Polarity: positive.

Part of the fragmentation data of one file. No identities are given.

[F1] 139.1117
Product m/z & I(rel) \\
116.9660 & 100 \\
111.9688 & 4 \\
98.9557 & 35 \\
80.9451 & 90 \\
79.9488 & 4 \\
57.9352 & 5 \\

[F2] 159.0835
Product m/z & I(rel) \\
159.0813 & 6 \\
153.9561 & 14 \\
146.9615 & 14 \\
135.9455 & 21 \\
131.0855 & 5 \\
128.9508 & 34 \\
125.9610 & 9 \\
114.9716 & 33 \\
113.9635 & 6 \\
107.9505 & 10 \\
93.0367 & 17 \\
91.0542 & 3 \\
90.9477 & 23 \\
89.9400 & 10 \\
88.9685 & 3 \\
75.0261 & 13 \\
73.9451 & 3 \\
72.9372 & 58 \\
71.9294 & 14 \\
55.9348 & 100 \\

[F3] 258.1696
Product m/z & I(rel) \\
227.7379 & 20 \\
225.8857 & 39 \\
207.8756 & 28 \\
195.9968 & 50 \\
195.1382 & 45 \\
195.1036 & 74 \\
194.1179 & 30 \\
185.9512 & 16 \\
126.0334 & 17 \\
116.8724 & 20 \\
69.9603 & 77 \\
69.8999 & 100 \\
55.9348 & 39 \\
50.0621 & 15 \\

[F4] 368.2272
Product m/z & I(rel) \\
232.1721 & 42 \\
195.9987 & 43 \\
194.1171 & 100 \\
193.9900 & 39 \\

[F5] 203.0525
Product m/z & I(rel) \\
203.0520 & 82 \\
72.1443 & 23 \\
71.2830 & 23 \\
70.3986 & 100 \\
60.1008 & 25 \\
59.9759 & 24 \\
53.8769 & 23 \\
51.6718 & 20 \\

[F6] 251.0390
Product m/z & I(rel) \\
251.0380 & 17 \\
233.0280 & 8 \\
213.0237 & 11 \\
197.0290 & 2 \\
195.0859 & 21 \\
195.0122 & 4 \\
179.0171 & 4 \\
165.0028 & 3 \\
144.9609 & 22 \\
139.9821 & 2 \\
135.0804 & 2 \\
116.9659 & 54 \\
115.9693 & 2 \\
98.9840 & 100 \\
98.9553 & 9 \\
80.9449 & 26 \\
79.0540 & 5 \\
59.0493 & 3 \\
55.0545 & 3 \\

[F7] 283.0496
Product m/z & I(rel) \\
268.9772 & 2 \\
261.0418 & 8 \\
198.0335 & 3 \\
195.9963 & 2 \\
195.1374 & 5 \\
195.0862 & 100 \\
194.1168 & 6 \\
173.9966 & 17 \\
155.9869 & 3 \\
151.9771 & 3 \\
131.9869 & 11 \\
129.9711 & 8 \\
127.9915 & 19 \\
113.9767 & 3 \\
100.1124 & 2 \\
91.0544 & 2 \\
90.9475 & 11 \\
77.8814 & 2 \\
72.9370 & 12 \\
55.9345 & 37 \\

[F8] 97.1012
Product m/z & I(rel) \\
90.9478 & 3 \\
78.9498 & 2 \\
72.9373 & 10 \\
56.9426 & 15 \\
55.9348 & 100 \\
55.0547 & 7 \\

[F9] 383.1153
Product m/z & I(rel) \\
233.0387 & 21 \\
215.9674 & 16 \\
203.0522 & 40 \\
195.1020 & 12 \\
195.0877 & 72 \\
194.9760 & 12 \\
114.8411 & 11 \\
102.9125 & 17 \\
85.9329 & 13 \\
84.0393 & 19 \\
70.0448 & 100 \\

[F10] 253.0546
Product m/z & I(rel) \\
253.0560 & 17 \\
195.1003 & 9 \\
195.0861 & 24 \\
183.0138 & 3 \\
171.0136 & 10 \\
156.9981 & 3 \\
144.9613 & 5 \\
142.9821 & 3 \\
116.9663 & 25 \\
98.9845 & 100 \\
95.0491 & 3 \\
81.0702 & 2 \\
80.9454 & 9 \\
79.0545 & 2 \\

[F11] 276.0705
Product m/z & I(rel) \\
253.0556 & 100 \\
235.0460 & 12 \\
226.8943 & 4 \\
224.8987 & 23 \\
214.9166 & 3 \\
208.8830 & 3 \\
196.9043 & 16 \\
195.0997 & 17 \\
195.0860 & 39 \\
194.1182 & 4 \\
183.0136 & 13 \\
179.0186 & 4 \\
171.0135 & 43 \\
165.0024 & 4 \\
156.9977 & 11 \\
153.0031 & 3 \\
142.9821 & 31 \\
116.9665 & 59 \\
98.9561 & 14 \\
80.9453 & 26 \\
67.0543 & 4 \\
63.9429 & 4 \\

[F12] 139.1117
Product m/z & I(rel) \\
116.9660 & 100 \\
98.9556 & 26 \\
80.9450 & 94 \\
57.9351 & 3 \\

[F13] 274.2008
Product m/z & I(rel) \\
248.9508 & 4 \\
225.1870 & 5 \\
222.9036 & 5 \\
202.9068 & 4 \\
197.1681 & 4 \\
195.9959 & 9 \\
195.9091 & 5 \\
195.1376 & 17 \\
195.1042 & 45 \\
195.0850 & 100 \\
194.9081 & 5 \\
170.0170 & 7 \\
116.8578 & 4 \\
115.9699 & 6 \\
110.9923 & 4 \\
94.0538 & 4 \\
85.0282 & 12 \\
73.0514 & 4 \\
73.0051 & 4 \\
69.9617 & 21 \\
53.9307 & 4 \\

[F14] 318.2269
Product m/z & I(rel) \\
268.3232 & 12 \\
200.1637 & 14 \\
195.9971 & 16 \\
195.1380 & 49 \\
195.0713 & 26 \\
194.1174 & 59 \\
170.1118 & 15 \\
159.0776 & 14 \\
121.0646 & 23 \\
69.9634 & 100 \\
55.9346 & 21 \\

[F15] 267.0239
Product m/z & I(rel) \\
244.0082 & 56 \\
220.9921 & 90 \\
216.8912 & 3 \\
203.8834 & 4 \\
202.9819 & 5 \\
177.0031 & 2 \\
139.9823 & 26 \\
116.9662 & 100 \\
105.0335 & 51 \\
98.9558 & 14 \\
95.0490 & 4 \\
93.0367 & 20 \\
80.9451 & 39 \\
79.0211 & 9 \\
77.0418 & 41 \\
75.0263 & 21 \\
63.9425 & 33 \\
61.0107 & 21 \\
59.0314 & 33 \\

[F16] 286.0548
Product m/z & I(rel) \\
220.9923 & 47 \\
202.9818 & 2 \\
174.9612 & 5 \\
139.0060 & 13 \\
129.0102 & 2 \\
116.9662 & 5 \\
105.0336 & 100 \\
95.0493 & 10 \\
77.0387 & 4 \\

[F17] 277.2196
Product m/z & I(rel) \\
277.2198 & 4 \\
99.0440 & 100 \\
71.0492 & 12 \\

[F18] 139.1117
Product m/z & I(rel) \\
116.9659 & 86 \\
98.9555 & 28 \\
80.9450 & 100 \\
54.9799 & 5 \\

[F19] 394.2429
Product m/z & I(rel) \\
303.7365 & 8 \\
260.0698 & 8 \\
229.8087 & 9 \\
200.8043 & 8 \\
195.9968 & 19 \\
195.1376 & 41 \\
195.1044 & 38 \\
194.1177 & 36 \\
113.9524 & 8 \\
87.9245 & 8 \\
69.9629 & 100 \\
69.9365 & 57 \\
62.0370 & 8 \\
54.9580 & 9 \\

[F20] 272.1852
Product m/z & I(rel) \\
272.1857 & 84 \\
259.8734 & 22 \\
245.8908 & 21 \\
243.8773 & 100 \\
196.0921 & 17 \\
195.1377 & 52 \\

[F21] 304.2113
Product m/z & I(rel) \\
226.8930 & 100 \\
208.8827 & 25 \\
195.9959 & 24 \\
195.1743 & 9 \\
195.1364 & 39 \\
194.1173 & 50 \\
180.8886 & 24 \\
167.0513 & 8 \\
135.0436 & 12 \\
78.0374 & 8 \\
69.9599 & 73 \\

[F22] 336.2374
Product m/z & I(rel) \\
277.0539 & 34 \\
211.0063 & 26 \\
196.0898 & 28 \\
195.9942 & 33 \\
195.1373 & 100 \\
195.0712 & 39 \\
194.1168 & 50 \\
148.9900 & 29 \\
116.9658 & 61 \\
112.0212 & 25 \\

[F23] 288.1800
Product m/z & I(rel) \\
195.9955 & 11 \\
195.1041 & 10 \\
194.1165 & 27 \\
176.9588 & 12 \\
174.9618 & 10 \\
141.0025 & 61 \\
139.0058 & 100 \\
129.0105 & 22 \\
69.0014 & 9 \\
64.8987 & 10 \\
57.9684 & 10 \\

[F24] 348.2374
Product m/z & I(rel) \\
195.1377 & 100 \\
195.1039 & 61 \\
194.1169 & 58 \\
119.0860 & 53 \\

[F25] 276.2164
Product m/z & I(rel) \\
229.2308 & 4 \\
226.8938 & 9 \\
224.8990 & 100 \\
214.9138 & 37 \\
213.9210 & 4 \\
196.9042 & 74 \\
196.0914 & 13 \\
195.1378 & 29 \\
195.1044 & 7 \\
194.1168 & 12 \\
180.8881 & 5 \\
85.9462 & 4 \\
79.0540 & 4 \\
69.9960 & 23 \\
69.0622 & 57 \\
65.9400 & 4 \\
57.0306 & 4 \\

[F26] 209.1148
Product m/z & I(rel) \\
209.1155 & 2 \\
203.9376 & 3 \\
198.9007 & 3 \\
167.9771 & 17 \\
144.9613 & 86 \\
143.9650 & 11 \\
142.9655 & 4 \\
139.9821 & 8 \\
126.9503 & 2 \\
116.9662 & 100 \\
115.9701 & 18 \\
114.9710 & 7 \\
98.9556 & 14 \\
80.9451 & 45 \\
79.9488 & 8 \\
69.8920 & 4 \\

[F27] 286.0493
Product m/z & I(rel) \\
196.0910 & 6 \\
195.1366 & 12 \\
194.1181 & 7 \\
186.0340 & 7 \\
184.0176 & 11 \\
174.9613 & 27 \\
172.0173 & 12 \\
171.9821 & 6 \\
160.9896 & 6 \\
158.0026 & 13 \\
146.0026 & 7 \\
143.9870 & 6 \\
142.0070 & 5 \\
139.0061 & 66 \\
131.9866 & 12 \\
129.0099 & 9 \\
127.9913 & 12 \\
99.9600 & 7 \\
90.9474 & 10 \\
88.9688 & 7 \\
85.0284 & 12 \\
72.9372 & 11 \\
70.9580 & 11 \\
56.9426 & 10 \\
55.9347 & 100 \\

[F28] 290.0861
Product m/z & I(rel) \\
267.0704 & 100 \\
249.0607 & 7 \\
209.2623 & 4 \\
197.0289 & 6 \\
195.9964 & 4 \\
195.1374 & 9 \\
195.1190 & 4 \\
195.1042 & 7 \\
195.0709 & 4 \\
185.0287 & 8 \\
174.8819 & 3 \\
165.0028 & 4 \\
156.9975 & 84 \\
116.9663 & 38 \\
98.9555 & 7 \\
81.0699 & 6 \\
80.9452 & 24 \\

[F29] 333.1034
Product m/z & I(rel) \\
333.1035 & 100 \\
230.0459 & 75 \\
211.0487 & 2 \\
210.0389 & 4 \\
202.0282 & 2 \\
184.0376 & 5 \\
183.0306 & 3 \\
176.0239 & 11 \\
98.9841 & 2 \\
93.0364 & 6 \\
75.0260 & 5 \\

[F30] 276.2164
Product m/z & I(rel) \\
224.8982 & 100 \\
214.9142 & 60 \\
196.9039 & 88 \\
195.9945 & 23 \\
195.1374 & 22 \\
195.1040 & 21 \\
195.0722 & 29 \\
194.1175 & 30 \\
180.8908 & 14 \\
141.1443 & 15 \\

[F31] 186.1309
Product m/z & I(rel) \\
181.9508 & 25 \\
163.9403 & 30 \\
163.1150 & 28 \\
153.9559 & 10 \\
146.9614 & 11 \\
136.9532 & 18 \\
135.9451 & 15 \\
131.9737 & 10 \\
128.9508 & 22 \\
123.9452 & 9 \\
118.9427 & 31 \\
116.9661 & 15 \\
114.9716 & 20 \\
113.9638 & 37 \\
105.9349 & 15 \\
95.0161 & 15 \\
93.0367 & 29 \\
91.9556 & 11 \\
90.9477 & 42 \\
79.0210 & 48 \\
77.0052 & 15 \\
75.0262 & 27 \\
74.9529 & 21 \\
72.9372 & 46 \\
62.9899 & 12 \\
61.0107 & 87 \\
56.9425 & 38 \\
55.9347 & 100 \\

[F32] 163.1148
Product m/z & I(rel) \\
139.9822 & 95 \\
135.0437 & 3 \\
133.0283 & 3 \\
116.9662 & 83 \\
113.9637 & 4 \\
105.0446 & 3 \\
105.0334 & 3 \\
98.9556 & 29 \\
95.0491 & 5 \\
90.9478 & 3 \\
80.9451 & 100 \\
77.0387 & 2 \\
72.9371 & 7 \\
63.9424 & 3 \\
61.0107 & 3 \\
55.9348 & 5 \\

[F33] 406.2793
Product m/z & I(rel) \\
356.9754 & 10 \\
336.9869 & 7 \\
336.0438 & 7 \\
322.7851 & 8 \\
214.2439 & 8 \\
201.9456 & 8 \\
196.0900 & 11 \\
195.9954 & 26 \\
195.1378 & 68 \\
195.0714 & 13 \\
194.1167 & 21 \\
192.9640 & 33 \\
190.9843 & 100 \\
173.9818 & 11 \\
163.0166 & 89 \\
143.0109 & 56 \\
122.8925 & 9 \\
99.8771 & 8 \\
69.9589 & 48 \\
69.9365 & 58 \\
64.9889 & 10 \\
51.0382 & 8 \\

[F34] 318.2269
Product m/z & I(rel) \\
195.9964 & 23 \\
195.1383 & 40 \\
194.1176 & 30 \\
69.9366 & 100 \\
58.0217 & 16 \\

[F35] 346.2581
Product m/z & I(rel) \\
311.1448 & 70 \\
196.0913 & 81 \\
195.1375 & 100 \\
104.1036 & 75 \\
50.9529 & 72 \\

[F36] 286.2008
Product m/z & I(rel) \\
268.9797 & 6 \\
195.1043 & 8 \\
194.1186 & 7 \\
174.9615 & 33 \\
139.0058 & 100 \\
129.0102 & 28 \\
110.9996 & 7 \\
75.0230 & 12 \\

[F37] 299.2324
Product m/z & I(rel) \\
259.8711 & 20 \\
258.0602 & 9 \\
244.8841 & 14 \\
243.8773 & 8 \\
234.9003 & 10 \\
223.7411 & 9 \\
221.8940 & 12 \\
216.8911 & 9 \\
205.8976 & 10 \\
203.8823 & 100 \\
196.0886 & 9 \\
195.1201 & 8 \\
194.1170 & 42 \\
191.0562 & 9 \\
188.8951 & 22 \\
159.0530 & 8 \\
159.0306 & 8 \\
79.9348 & 9 \\
79.0329 & 9 \\
69.9629 & 54 \\
58.0652 & 10 \\
55.9346 & 12 \\

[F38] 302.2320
Product m/z & I(rel) \\
231.2058 & 68 \\
210.0335 & 62 \\
195.1378 & 100 \\
194.1176 & 75 \\
78.9058 & 78 \\
64.8882 & 64 \\

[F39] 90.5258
Product m/z & I(rel) \\
88.0043 & 100 \\
84.9458 & 5 \\
74.9376 & 4 \\
69.9556 & 8 \\
69.9308 & 3 \\
65.0387 & 41 \\
59.9304 & 12 \\
57.9351 & 39 \\

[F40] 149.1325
Product m/z & I(rel) \\
144.9611 & 10 \\
139.9821 & 34 \\
121.0396 & 2 \\
121.0285 & 5 \\
116.9661 & 100 \\
115.9698 & 5 \\
98.9555 & 28 \\
80.9451 & 91 \\
79.9487 & 5 \\
69.9356 & 3 \\
65.0388 & 7 \\
63.9425 & 7 \\

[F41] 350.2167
Product m/z & I(rel) \\
308.3802 & 26 \\
282.2323 & 22 \\
262.1320 & 27 \\
239.1156 & 23 \\
195.9960 & 28 \\
195.9364 & 27 \\
195.1370 & 100 \\
194.1165 & 75 \\
193.9897 & 23 \\
116.0236 & 25 \\
70.8971 & 23 \\
57.9969 & 23 \\

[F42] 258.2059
Product m/z & I(rel) \\
249.2421 & 15 \\
225.8866 & 21 \\
207.2205 & 16 \\
196.1407 & 47 \\
194.1179 & 18 \\
105.0693 & 16 \\
91.9622 & 16 \\
75.0886 & 15 \\
69.9542 & 100 \\
64.9403 & 15 \\
55.0242 & 17 \\

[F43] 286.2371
Product m/z & I(rel) \\
274.1875 & 7 \\
196.0928 & 8 \\
195.0719 & 14 \\
194.1171 & 10 \\
174.9617 & 34 \\
139.0055 & 100 \\
129.0101 & 32 \\
110.9995 & 13 \\
75.0230 & 18 \\
72.9369 & 8 \\
55.9346 & 8 \\

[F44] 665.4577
Product m/z & I(rel) \\
600.4136 & 100 \\
409.2596 & 97 \\

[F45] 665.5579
Product m/z & I(rel) \\
665.5512 & 100 \\
477.7928 & 53 \\
447.1756 & 42 \\

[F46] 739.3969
Product m/z & I(rel) \\
694.1995 & 99 \\
594.3943 & 100 \\
552.5902 & 82 \\
548.3875 & 81 \\
484.6903 & 91 \\
402.0397 & 92 \\

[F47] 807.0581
Product m/z & I(rel) \\
773.9574 & 100 \\
760.3782 & 90 \\
730.7859 & 86 \\
670.5588 & 90 \\
661.9440 & 97 \\
456.2131 & 81 \\
407.1185 & 97 \\

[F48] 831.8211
Product m/z & I(rel) \\
811.0908 & 66 \\
810.9376 & 81 \\
809.6588 & 82 \\
809.0934 & 85 \\
783.5731 & 73 \\
760.3642 & 72 \\
760.1178 & 67 \\
752.0776 & 63 \\
698.6294 & 61 \\
693.7766 & 100 \\
667.2086 & 66 \\
640.1843 & 81 \\
637.6435 & 82 \\
631.5151 & 71 \\
570.4669 & 68 \\
560.5092 & 64 \\
557.6564 & 80 \\
529.2557 & 66 \\
512.8643 & 64 \\
505.0076 & 68 \\
422.2416 & 59 \\

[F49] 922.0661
Product m/z & I(rel) \\
917.6894 & 100 \\
406.6340 & 91 \\

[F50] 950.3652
Product m/z & I(rel) \\
909.9118 & 100 \\
786.3832 & 71 \\
618.4930 & 73 \\

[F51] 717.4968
Product m/z & I(rel) \\
580.9757 & 98 \\
549.8651 & 100 \\
518.9891 & 98 \\
400.9389 & 84 \\
